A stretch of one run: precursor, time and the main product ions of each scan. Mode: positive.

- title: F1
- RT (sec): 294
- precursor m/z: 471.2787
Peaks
110.0727 | 14
110.0969 | 29
129.1024 | 17
199.1092 | 15
223.1793 | 47
269.1855 | 100
270.1850 | 15
312.1902 | 64
313.1928 | 20
326.2064 | 25

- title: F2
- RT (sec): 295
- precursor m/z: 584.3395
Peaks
110.0713 | 36
183.1474 | 53
215.1375 | 60
229.1532 | 32
243.1470 | 36
266.1269 | 31
269.1590 | 27
280.1431 | 37
324.0941 | 46
558.0147 | 100

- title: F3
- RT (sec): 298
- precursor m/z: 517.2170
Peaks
257.1022 | 14
261.0757 | 13
275.1121 | 10
276.1156 | 5
279.0867 | 7
289.0695 | 7
307.0834 | 11
374.1595 | 100
375.1620 | 24
376.1643 | 6

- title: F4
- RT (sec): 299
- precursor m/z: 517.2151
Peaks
110.0726 | 12
129.1016 | 11
257.1018 | 18
261.0761 | 18
275.1137 | 13
289.0724 | 11
307.0803 | 13
374.1600 | 100
375.1622 | 25
402.1483 | 7

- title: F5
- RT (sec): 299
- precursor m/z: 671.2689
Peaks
129.1015 | 13
136.0764 | 7
197.1284 | 9
226.1190 | 9
229.1532 | 16
230.1132 | 6
233.1919 | 9
448.2556 | 6
525.2061 | 7
671.2689 | 100

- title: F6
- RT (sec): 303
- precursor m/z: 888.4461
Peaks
229.1524 | 73
230.1577 | 19
286.1730 | 34
301.1516 | 13
337.2216 | 17
344.1797 | 16
359.1571 | 41
365.2158 | 14
383.2266 | 100
384.2308 | 31

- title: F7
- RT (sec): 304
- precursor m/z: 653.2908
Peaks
110.0726 | 32
213.0618 | 38
217.1186 | 38
229.1541 | 41
244.1260 | 34
281.1263 | 44
298.1529 | 45
324.0971 | 100
326.2056 | 67
437.1756 | 47

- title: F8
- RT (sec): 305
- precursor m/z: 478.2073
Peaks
105.0338 | 100
116.0699 | 13
212.1277 | 21
231.1231 | 49
250.0571 | 14
267.0853 | 24
268.0701 | 38
335.1491 | 66
336.1526 | 17
478.2050 | 46

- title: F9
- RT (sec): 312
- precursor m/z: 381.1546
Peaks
77.0435 | 9
105.0331 | 100
106.0358 | 21
110.0699 | 12
146.0365 | 14
186.1033 | 10
192.1406 | 13
231.1223 | 24
267.1410 | 10
381.1527 | 12

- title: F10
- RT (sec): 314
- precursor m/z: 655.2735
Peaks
229.1582 | 9
239.1595 | 4
245.1259 | 6
249.1287 | 4
263.1379 | 5
308.1473 | 6
360.1901 | 8
442.2412 | 4
596.2634 | 4
655.2743 | 100

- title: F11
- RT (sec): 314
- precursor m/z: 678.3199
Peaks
183.1489 | 52
211.1426 | 65
212.1467 | 14
258.0497 | 23
325.1282 | 100
326.1312 | 14
326.2059 | 32
353.1223 | 56
354.1243 | 24
450.1742 | 22

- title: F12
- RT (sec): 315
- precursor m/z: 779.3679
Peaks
226.1181 | 11
280.1436 | 54
281.1468 | 17
308.1384 | 100
309.1426 | 25
355.1598 | 6
357.1748 | 3
455.2114 | 3
472.2380 | 28
473.2424 | 4

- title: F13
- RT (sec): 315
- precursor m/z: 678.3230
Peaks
116.0693 | 14
183.1484 | 67
211.1442 | 57
229.1528 | 17
240.0414 | 17
258.0500 | 19
325.1277 | 100
326.1322 | 31
326.2054 | 22
353.1228 | 50

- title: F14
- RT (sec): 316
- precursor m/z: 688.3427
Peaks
116.0708 | 14
183.1482 | 25
211.1434 | 37
229.1517 | 11
268.0725 | 10
326.2072 | 16
335.1484 | 100
336.1490 | 18
363.1436 | 37
364.1455 | 13

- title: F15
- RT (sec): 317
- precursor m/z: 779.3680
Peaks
121.1080 | 15
211.1051 | 20
226.1172 | 15
229.1554 | 28
280.1428 | 58
281.1451 | 26
308.1370 | 100
333.1696 | 20
472.2391 | 22
609.2938 | 15

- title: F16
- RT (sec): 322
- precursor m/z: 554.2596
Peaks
143.1147 | 15
201.1263 | 13
212.0817 | 28
213.0654 | 24
229.1532 | 16
280.1405 | 13
284.1258 | 16
296.1011 | 100
297.1066 | 28
324.0975 | 54

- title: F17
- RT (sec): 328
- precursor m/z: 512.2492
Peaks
129.0997 | 11
212.0822 | 15
213.0651 | 11
213.0869 | 10
266.1269 | 9
280.1440 | 100
281.1466 | 16
308.1398 | 28
314.1277 | 13
509.2413 | 11

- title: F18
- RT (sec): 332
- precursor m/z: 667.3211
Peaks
167.0614 | 2
185.0698 | 4
195.0545 | 3
213.0640 | 5
264.1127 | 89
265.1150 | 18
292.1073 | 100
293.1103 | 16
622.0256 | 3

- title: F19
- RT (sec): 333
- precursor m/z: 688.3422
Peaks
183.1491 | 72
211.1431 | 62
212.1482 | 10
268.0719 | 27
326.2058 | 24
335.1495 | 100
336.1517 | 17
363.1435 | 65
364.1467 | 12
460.1972 | 17

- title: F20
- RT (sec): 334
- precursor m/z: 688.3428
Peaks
116.0714 | 11
183.1491 | 70
211.1440 | 58
229.1548 | 13
268.0715 | 33
326.2050 | 27
335.1485 | 100
336.1536 | 19
363.1436 | 65
364.1456 | 14

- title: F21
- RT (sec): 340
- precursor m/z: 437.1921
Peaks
84.0798 | 18
95.0499 | 18
103.0585 | 17
110.0702 | 44
133.1076 | 19
157.1005 | 23
214.1195 | 19
227.0397 | 18
227.1026 | 23
437.1930 | 100

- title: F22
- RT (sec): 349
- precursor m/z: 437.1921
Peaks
95.0848 | 9
115.0882 | 9
116.0712 | 12
197.1322 | 11
227.1129 | 10
259.1043 | 9
293.1852 | 9
303.1223 | 19
304.1231 | 12
437.1924 | 100

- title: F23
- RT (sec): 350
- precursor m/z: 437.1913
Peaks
110.0732 | 6
123.0473 | 5
168.0916 | 5
169.0421 | 6
183.1472 | 5
229.0809 | 5
267.1548 | 5
303.1213 | 18
304.1233 | 8
437.1926 | 100

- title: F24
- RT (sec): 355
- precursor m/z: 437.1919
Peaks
84.0566 | 3
113.0207 | 3
120.0817 | 5
125.8345 | 3
129.1043 | 5
202.1099 | 4
303.1193 | 10
307.1909 | 3
337.8315 | 3
437.1920 | 100

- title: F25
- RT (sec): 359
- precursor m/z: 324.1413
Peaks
107.0866 | 14
133.1077 | 14
155.0330 | 21
167.0612 | 62
185.0704 | 82
194.0688 | 18
213.0652 | 41
263.8863 | 15
280.1432 | 100
281.1456 | 19

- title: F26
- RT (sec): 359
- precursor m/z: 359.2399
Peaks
167.0602 | 29
168.0635 | 3
185.0703 | 35
186.0748 | 7
195.0569 | 5
213.0662 | 15
296.1154 | 4
314.1277 | 16
315.1307 | 3
359.2392 | 100

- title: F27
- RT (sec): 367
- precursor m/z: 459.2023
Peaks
167.0605 | 8
185.0709 | 11
195.0546 | 12
213.0632 | 18
248.1156 | 11
249.1033 | 5
266.1280 | 100
267.1313 | 20
288.1530 | 5
293.1276 | 4

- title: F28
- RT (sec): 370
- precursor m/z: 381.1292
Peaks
82.0532 | 15
98.9792 | 20
133.0618 | 20
139.0338 | 18
206.0529 | 15
245.1231 | 15
264.1318 | 15
311.1929 | 17
337.0612 | 18
381.1297 | 100

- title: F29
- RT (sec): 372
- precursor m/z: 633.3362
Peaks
183.1494 | 12
185.0681 | 5
197.1267 | 5
211.1445 | 13
213.0689 | 8
280.1439 | 100
281.1470 | 8
308.1385 | 47
309.1423 | 17
419.2323 | 5

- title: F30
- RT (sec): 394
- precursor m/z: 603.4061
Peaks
119.1082 | 9
286.1554 | 7
315.1571 | 8
315.9975 | 8
329.1272 | 9
371.6738 | 8
504.2734 | 8
514.7725 | 7
521.3127 | 8
603.4048 | 100

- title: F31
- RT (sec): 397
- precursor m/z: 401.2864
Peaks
108.9624 | 22
115.9596 | 18
117.9579 | 20
133.0640 | 16
246.9126 | 18
251.1283 | 15
284.2588 | 16
296.2952 | 15
399.1756 | 25
401.2877 | 100

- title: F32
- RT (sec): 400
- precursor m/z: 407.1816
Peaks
129.1042 | 6
181.0662 | 6
190.1648 | 7
221.1098 | 6
252.2162 | 6
273.1111 | 6
296.1455 | 14
297.1520 | 10
331.1895 | 10
407.1828 | 100

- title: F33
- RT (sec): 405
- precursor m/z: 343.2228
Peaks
95.0863 | 16
110.0732 | 16
149.1466 | 20
156.9884 | 14
166.1131 | 14
184.1363 | 16
195.0838 | 15
227.0623 | 14
341.2056 | 26
343.2213 | 100

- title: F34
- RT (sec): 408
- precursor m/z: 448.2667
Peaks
103.0584 | 47
106.0523 | 47
197.0205 | 46
208.1321 | 52
236.1312 | 56
276.1105 | 49
297.2082 | 43
388.2438 | 100
420.1745 | 69
448.2680 | 64

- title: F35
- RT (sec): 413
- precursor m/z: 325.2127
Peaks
91.0523 | 11
98.9870 | 10
105.0801 | 11
119.0952 | 14
137.0510 | 10
159.1167 | 22
173.0928 | 10
183.1235 | 10
225.1865 | 10
325.2126 | 100

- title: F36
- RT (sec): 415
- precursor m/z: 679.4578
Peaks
81.0712 | 10
119.0866 | 9
198.9617 | 9
355.0806 | 11
365.1361 | 14
467.2056 | 16
468.2023 | 12
488.2181 | 9
537.4835 | 17
679.4582 | 100

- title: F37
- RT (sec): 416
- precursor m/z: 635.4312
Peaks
85.0399 | 5
158.0237 | 5
170.1467 | 5
171.1144 | 8
250.9415 | 5
365.1349 | 14
366.1331 | 5
371.1490 | 6
495.4465 | 5
635.4321 | 100

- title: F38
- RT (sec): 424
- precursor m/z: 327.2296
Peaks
133.0672 | 4
139.0831 | 5
149.0228 | 6
152.1130 | 4
164.9367 | 4
181.1598 | 5
205.0838 | 5
280.2611 | 6
283.2076 | 6
327.2278 | 100

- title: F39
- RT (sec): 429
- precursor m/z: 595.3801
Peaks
161.1020 | 3
243.1240 | 3
301.1388 | 7
314.2160 | 3
319.2221 | 4
321.1787 | 4
385.1772 | 3
406.2575 | 4
469.2307 | 3
595.3795 | 100

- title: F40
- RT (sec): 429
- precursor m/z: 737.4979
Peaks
108.0926 | 13
142.9422 | 13
229.1402 | 17
277.2116 | 14
302.1373 | 14
350.0475 | 12
514.1772 | 13
576.2073 | 14
606.3634 | 12
737.4995 | 100

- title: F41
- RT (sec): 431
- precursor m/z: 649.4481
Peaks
86.1009 | 2
244.1358 | 2
301.1501 | 2
309.0645 | 2
355.1873 | 2
459.2775 | 2
460.3047 | 2
463.2435 | 2
482.1977 | 2
649.4488 | 100

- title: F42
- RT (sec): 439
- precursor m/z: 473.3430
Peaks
164.9316 | 18
173.1306 | 32
195.0863 | 17
213.0732 | 30
243.1384 | 17
255.2158 | 18
280.1683 | 17
293.1172 | 19
362.1570 | 24
473.3423 | 100

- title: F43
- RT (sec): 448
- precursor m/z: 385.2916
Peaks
98.1011 | 5
147.1289 | 4
161.9685 | 4
187.9618 | 4
195.1168 | 4
227.1415 | 4
306.2439 | 4
327.2296 | 19
383.2485 | 4
385.2912 | 100

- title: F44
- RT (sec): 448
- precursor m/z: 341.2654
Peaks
137.0696 | 13
140.8962 | 12
180.1179 | 12
201.0558 | 13
234.9729 | 12
245.1136 | 18
251.2102 | 12
254.0948 | 12
319.0507 | 12
341.2646 | 100

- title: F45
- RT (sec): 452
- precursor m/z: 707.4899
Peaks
89.0594 | 2
184.0726 | 5
259.1801 | 2
327.2306 | 3
343.2082 | 3
346.2128 | 2
535.4646 | 2
563.4971 | 4
704.3994 | 2
707.4890 | 100

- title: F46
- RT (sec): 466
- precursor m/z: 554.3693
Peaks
255.1637 | 7
297.0678 | 6
301.1393 | 6
308.1517 | 6
314.2104 | 6
331.2058 | 7
389.2568 | 5
395.0379 | 6
447.2933 | 13
554.3694 | 100

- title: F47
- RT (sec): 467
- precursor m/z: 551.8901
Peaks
83.0826 | 66
101.0964 | 62
117.0932 | 79
278.1370 | 83
327.2290 | 93
336.1925 | 63
390.2581 | 69
447.2919 | 100
448.2956 | 64
505.3251 | 76

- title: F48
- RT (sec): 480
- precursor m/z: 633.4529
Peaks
305.2508 | 8
327.2278 | 9
328.2286 | 9
329.2490 | 9
349.2357 | 8
351.1530 | 5
351.2495 | 14
352.2560 | 7
353.2249 | 7
633.4545 | 100

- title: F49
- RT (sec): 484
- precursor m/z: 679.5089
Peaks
305.2437 | 11
349.2293 | 4
349.2711 | 9
350.2683 | 8
351.2495 | 100
352.2531 | 33
353.2586 | 4
537.4814 | 10
538.4891 | 4
677.4733 | 12

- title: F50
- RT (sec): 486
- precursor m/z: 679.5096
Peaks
305.2423 | 10
349.2331 | 3
349.2714 | 5
351.2489 | 100
352.2535 | 23
353.2649 | 12
360.2259 | 5
361.2275 | 3
537.4839 | 12
538.4885 | 6

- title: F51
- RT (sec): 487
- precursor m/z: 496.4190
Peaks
139.0748 | 39
167.0689 | 32
185.0802 | 61
211.0562 | 27
283.1760 | 23
363.1672 | 21
436.2717 | 35
441.2105 | 100
442.2213 | 21
494.2742 | 20

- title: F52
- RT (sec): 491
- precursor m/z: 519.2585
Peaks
251.0460 | 19
307.1075 | 33
308.1143 | 16
309.1203 | 8
345.2195 | 16
346.2216 | 10
363.1735 | 34
364.1742 | 9
517.3638 | 8
519.2589 | 100

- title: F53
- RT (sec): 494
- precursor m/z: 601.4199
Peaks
117.0915 | 67
175.1356 | 56
267.1237 | 98
313.1940 | 81
323.1836 | 50
371.2405 | 61
389.2522 | 85
447.2909 | 100
505.3362 | 55
563.3768 | 76

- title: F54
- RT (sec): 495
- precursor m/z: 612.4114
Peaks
309.2204 | 5
327.2289 | 9
328.2395 | 6
331.2066 | 6
389.2505 | 7
447.2913 | 5
448.2994 | 6
563.3843 | 6
610.3335 | 5
612.4113 | 100

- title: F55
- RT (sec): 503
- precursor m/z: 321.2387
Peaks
82.9378 | 13
131.0926 | 13
153.1347 | 13
171.1230 | 12
173.1389 | 12
177.1676 | 14
287.2291 | 24
301.1424 | 100
303.1594 | 21
304.2401 | 12

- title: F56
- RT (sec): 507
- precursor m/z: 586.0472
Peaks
188.1389 | 27
234.1463 | 25
262.1472 | 32
278.1392 | 25
280.1540 | 29
354.2232 | 44
421.2561 | 43
475.9880 | 40
558.0149 | 100
586.0488 | 25

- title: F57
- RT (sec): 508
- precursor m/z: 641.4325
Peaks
117.0892 | 6
206.0727 | 5
327.2251 | 9
351.2488 | 9
363.2946 | 5
389.2482 | 6
505.3289 | 7
621.4125 | 9
639.3497 | 5
641.4324 | 100

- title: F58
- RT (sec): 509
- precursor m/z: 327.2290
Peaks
135.1147 | 10
149.0689 | 9
163.1114 | 9
173.1545 | 10
183.1504 | 9
199.8908 | 9
203.1017 | 9
229.1591 | 9
325.2120 | 9
327.2300 | 100

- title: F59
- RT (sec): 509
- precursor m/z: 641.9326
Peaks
175.1343 | 5
367.1352 | 6
371.2400 | 7
387.2307 | 5
389.2472 | 22
447.2907 | 8
448.2894 | 5
505.3347 | 6
592.7792 | 5
641.9343 | 100

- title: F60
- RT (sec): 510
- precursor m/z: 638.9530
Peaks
117.0919 | 89
186.1256 | 38
255.1548 | 36
327.2276 | 43
333.2766 | 48
371.2393 | 44
389.2505 | 53
390.2591 | 37
447.2898 | 95
505.3267 | 100

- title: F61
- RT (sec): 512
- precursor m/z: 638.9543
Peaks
117.0934 | 77
175.1329 | 50
286.2584 | 47
313.1964 | 37
327.2266 | 62
331.2155 | 43
332.2535 | 100
333.2557 | 63
389.2496 | 53
563.3666 | 39

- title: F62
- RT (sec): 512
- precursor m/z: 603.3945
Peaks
223.1408 | 15
239.0909 | 20
325.2078 | 16
327.2268 | 21
409.2651 | 25
491.2758 | 17
522.3979 | 17
543.3712 | 43
544.3798 | 17
603.3989 | 100

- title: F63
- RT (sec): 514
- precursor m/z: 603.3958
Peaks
301.1379 | 21
325.2094 | 21
327.2306 | 26
332.2558 | 22
410.2768 | 24
521.3915 | 53
522.3997 | 22
543.3748 | 100
544.3793 | 27
603.3931 | 77

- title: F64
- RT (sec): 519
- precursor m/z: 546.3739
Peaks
184.8977 | 10
190.1239 | 10
276.1583 | 14
322.1256 | 9
378.2219 | 12
434.2514 | 28
435.2548 | 11
437.2118 | 10
544.3692 | 9
546.3738 | 100

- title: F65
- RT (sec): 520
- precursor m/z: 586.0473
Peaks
171.0678 | 14
205.1730 | 15
271.1806 | 12
301.1433 | 13
317.1854 | 29
329.9568 | 15
421.2557 | 85
422.2580 | 23
558.0120 | 100
586.0486 | 27

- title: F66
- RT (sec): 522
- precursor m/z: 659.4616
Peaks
157.1221 | 20
175.1309 | 19
233.1745 | 22
309.2275 | 19
351.2551 | 21
389.2490 | 100
447.2907 | 40
505.3311 | 36
599.4208 | 20
621.4208 | 21

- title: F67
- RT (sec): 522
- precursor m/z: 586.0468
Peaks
153.0537 | 11
271.1818 | 17
301.1416 | 17
317.1884 | 17
421.2538 | 68
422.2656 | 21
455.9847 | 11
525.3622 | 19
558.0167 | 100
586.0463 | 24

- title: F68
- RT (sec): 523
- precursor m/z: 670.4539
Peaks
332.1842 | 7
361.2142 | 9
363.2070 | 6
389.2518 | 12
447.2956 | 6
563.3791 | 5
621.4150 | 7
622.0251 | 10
667.3981 | 5
670.4537 | 100

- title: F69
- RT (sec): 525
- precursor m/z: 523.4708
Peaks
95.0854 | 37
109.1013 | 30
138.0912 | 27
151.1467 | 22
163.1093 | 24
192.1396 | 40
200.2034 | 20
220.0964 | 24
507.4161 | 26
523.4695 | 100

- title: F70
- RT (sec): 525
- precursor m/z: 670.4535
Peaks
117.0889 | 8
229.1553 | 6
315.2029 | 7
374.2276 | 6
383.2198 | 12
389.2476 | 6
447.2892 | 6
621.4122 | 7
622.0276 | 9
670.4553 | 100

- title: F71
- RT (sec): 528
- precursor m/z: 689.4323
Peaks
239.2353 | 19
267.1277 | 10
283.1163 | 10
284.8062 | 10
381.2975 | 18
549.4849 | 54
550.4919 | 23
551.4999 | 100
552.5063 | 34
689.4357 | 27

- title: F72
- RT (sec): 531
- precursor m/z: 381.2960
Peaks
95.9357 | 53
123.0848 | 45
163.1420 | 58
197.1434 | 45
211.1457 | 63
303.3069 | 52
321.3089 | 47
338.3441 | 100
339.2339 | 62
341.2057 | 50

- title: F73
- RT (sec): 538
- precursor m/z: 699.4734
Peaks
109.1014 | 12
300.2640 | 6
389.2467 | 10
447.2917 | 9
523.4685 | 7
524.4727 | 35
525.4764 | 16
563.3682 | 9
621.4230 | 7
699.4743 | 100

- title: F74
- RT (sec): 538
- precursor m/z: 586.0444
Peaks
107.0536 | 10
177.1266 | 13
301.1330 | 10
393.9707 | 9
455.9862 | 21
475.9907 | 13
558.0140 | 100
559.0146 | 13
583.5397 | 10
586.0504 | 17

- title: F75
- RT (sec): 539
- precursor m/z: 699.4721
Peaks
117.0891 | 7
233.1770 | 8
387.2542 | 6
505.3346 | 10
523.4703 | 13
524.4720 | 26
525.4765 | 10
643.4197 | 7
679.4579 | 9
699.4731 | 100

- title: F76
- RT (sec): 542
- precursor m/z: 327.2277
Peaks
109.1007 | 18
145.0651 | 14
149.0811 | 11
149.1393 | 10
156.0954 | 10
241.8570 | 10
265.2571 | 9
266.1643 | 10
325.1725 | 14
327.2280 | 100

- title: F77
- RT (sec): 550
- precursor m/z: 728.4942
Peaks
117.0906 | 8
157.1239 | 7
175.1334 | 11
219.1730 | 8
220.1766 | 6
235.1556 | 7
447.2904 | 9
563.3767 | 9
589.5109 | 10
728.4944 | 100

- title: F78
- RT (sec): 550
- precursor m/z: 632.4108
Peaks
211.0962 | 14
244.1328 | 17
266.1402 | 13
293.1677 | 12
308.1443 | 26
327.2265 | 19
572.3852 | 28
573.3909 | 16
630.3896 | 19
632.4092 | 100

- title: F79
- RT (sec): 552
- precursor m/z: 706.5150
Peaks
95.0843 | 9
108.0872 | 10
117.0894 | 21
175.1359 | 9
184.0746 | 11
309.2278 | 8
313.2675 | 7
563.5020 | 100
564.5029 | 50
565.5055 | 13

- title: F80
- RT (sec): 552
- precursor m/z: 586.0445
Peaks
204.9726 | 14
268.0872 | 11
289.9402 | 9
301.1432 | 12
393.9690 | 11
413.9774 | 23
475.9966 | 24
558.0132 | 100
559.0188 | 20
586.0438 | 54

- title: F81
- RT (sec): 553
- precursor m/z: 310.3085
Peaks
102.0640 | 22
109.1055 | 30
116.1099 | 25
122.0613 | 29
130.1214 | 45
150.1385 | 23
173.0942 | 21
182.8840 | 22
236.1228 | 22
310.3075 | 100

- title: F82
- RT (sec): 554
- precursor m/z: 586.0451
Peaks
177.0878 | 9
238.1057 | 13
287.9518 | 9
309.2051 | 9
393.9723 | 12
413.9744 | 9
475.9913 | 24
558.0123 | 100
559.0161 | 13
586.0444 | 32

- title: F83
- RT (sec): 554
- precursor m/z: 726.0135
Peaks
108.0841 | 55
164.0073 | 56
233.1724 | 76
260.1647 | 100
306.1668 | 78
379.2280 | 58
384.2013 | 52
447.2946 | 60
491.3423 | 58
551.3621 | 51

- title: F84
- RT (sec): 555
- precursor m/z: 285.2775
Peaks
95.0850 | 100
109.0991 | 55
131.0832 | 49
135.1144 | 49
137.1361 | 53
145.1009 | 60
171.1150 | 92
173.1315 | 67
199.1470 | 63
269.2250 | 84

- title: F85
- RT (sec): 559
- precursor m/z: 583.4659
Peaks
268.9860 | 13
294.1317 | 19
301.1513 | 13
392.0403 | 11
393.9669 | 14
416.9579 | 15
455.9887 | 11
475.9904 | 28
558.0120 | 100
559.0158 | 12

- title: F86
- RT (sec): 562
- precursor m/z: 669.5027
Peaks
154.0829 | 28
262.1410 | 31
328.2259 | 22
335.1926 | 22
336.1353 | 26
540.0074 | 29
622.0236 | 100
623.0415 | 26
667.4050 | 22
667.4830 | 22

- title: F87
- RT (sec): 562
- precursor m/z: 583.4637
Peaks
208.1324 | 18
254.1389 | 15
280.1446 | 13
288.9866 | 17
351.9613 | 15
393.9694 | 17
456.0919 | 12
475.9886 | 28
558.0141 | 100
558.0776 | 14

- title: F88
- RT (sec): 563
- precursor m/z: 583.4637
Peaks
163.1096 | 17
236.1223 | 19
254.1381 | 20
278.1765 | 18
305.2356 | 13
393.9744 | 18
455.9842 | 13
495.9892 | 16
558.0136 | 100
559.0174 | 18

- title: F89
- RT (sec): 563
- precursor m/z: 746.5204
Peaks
117.0908 | 66
175.1318 | 76
195.0025 | 100
389.2502 | 72
447.2950 | 68
448.2920 | 56
505.3319 | 61
563.3737 | 50
603.5312 | 59
621.4162 | 62

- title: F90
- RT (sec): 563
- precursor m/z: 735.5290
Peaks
108.0854 | 35
117.0929 | 53
157.1210 | 61
175.1349 | 45
184.0729 | 44
215.1435 | 39
447.2903 | 38
549.4875 | 35
732.4572 | 100
733.4659 | 63

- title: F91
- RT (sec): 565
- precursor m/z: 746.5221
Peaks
117.0908 | 49
175.1327 | 57
195.0048 | 68
331.2087 | 37
389.2445 | 78
447.2881 | 100
505.3331 | 37
563.3697 | 39
621.4166 | 49
679.4589 | 39

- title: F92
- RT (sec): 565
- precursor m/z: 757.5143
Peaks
115.0762 | 7
146.9238 | 5
195.0057 | 5
314.2046 | 5
389.2486 | 7
505.3293 | 5
679.4664 | 7
737.4969 | 6
755.4784 | 6
757.5135 | 100

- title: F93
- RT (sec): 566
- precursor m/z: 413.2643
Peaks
119.0863 | 8
120.0819 | 9
171.0045 | 11
189.0167 | 41
301.1387 | 75
302.1408 | 15
410.4705 | 48
411.3318 | 9
411.4739 | 31
413.2643 | 100

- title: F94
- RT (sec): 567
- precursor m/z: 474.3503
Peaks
249.0656 | 30
250.0684 | 16
305.1306 | 63
361.1898 | 100
362.1942 | 43
362.2247 | 25
413.2623 | 12
417.2561 | 35
418.2503 | 13
474.3522 | 59

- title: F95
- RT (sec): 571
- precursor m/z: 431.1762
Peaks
119.0842 | 2
235.1615 | 2
251.0430 | 2
375.1147 | 2
415.1469 | 8
416.1508 | 8
417.1472 | 3
429.3199 | 2
429.3782 | 3
431.1760 | 100

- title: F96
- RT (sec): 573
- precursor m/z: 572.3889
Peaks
114.0922 | 38
177.0872 | 100
221.1188 | 35
247.1052 | 36
248.0893 | 38
331.2300 | 45
400.2421 | 32
461.2947 | 88
462.2896 | 35
572.3862 | 47

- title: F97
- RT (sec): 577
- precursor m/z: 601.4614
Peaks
138.1023 | 1
166.0923 | 1
186.7834 | 1
190.1043 | 1
190.9052 | 1
206.0867 | 1
275.1203 | 1
399.2281 | 1
558.0110 | 2
601.4619 | 100

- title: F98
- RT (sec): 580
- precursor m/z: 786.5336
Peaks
117.0896 | 6
233.1705 | 3
371.2390 | 4
389.2496 | 3
447.2873 | 7
563.3747 | 3
621.4189 | 6
680.4465 | 4
737.4871 | 3
786.5332 | 100

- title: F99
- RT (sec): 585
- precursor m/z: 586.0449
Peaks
145.9064 | 10
246.9746 | 9
393.9676 | 15
413.9689 | 9
455.9869 | 9
475.9878 | 19
495.9959 | 10
558.0145 | 100
559.0128 | 17
586.0421 | 68

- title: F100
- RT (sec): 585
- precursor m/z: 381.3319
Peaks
93.0693 | 11
105.0739 | 12
110.1043 | 11
121.1035 | 13
149.1307 | 22
193.2054 | 11
204.1282 | 10
240.2271 | 10
321.3133 | 13
381.3330 | 100

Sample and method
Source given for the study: environmental samples
Mass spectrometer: maXis
Preparation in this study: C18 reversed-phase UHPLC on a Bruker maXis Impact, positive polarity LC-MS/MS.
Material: bacterial isolate
Setting: cave
Data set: Cave Bacteria Metabolic Profiling
Accession: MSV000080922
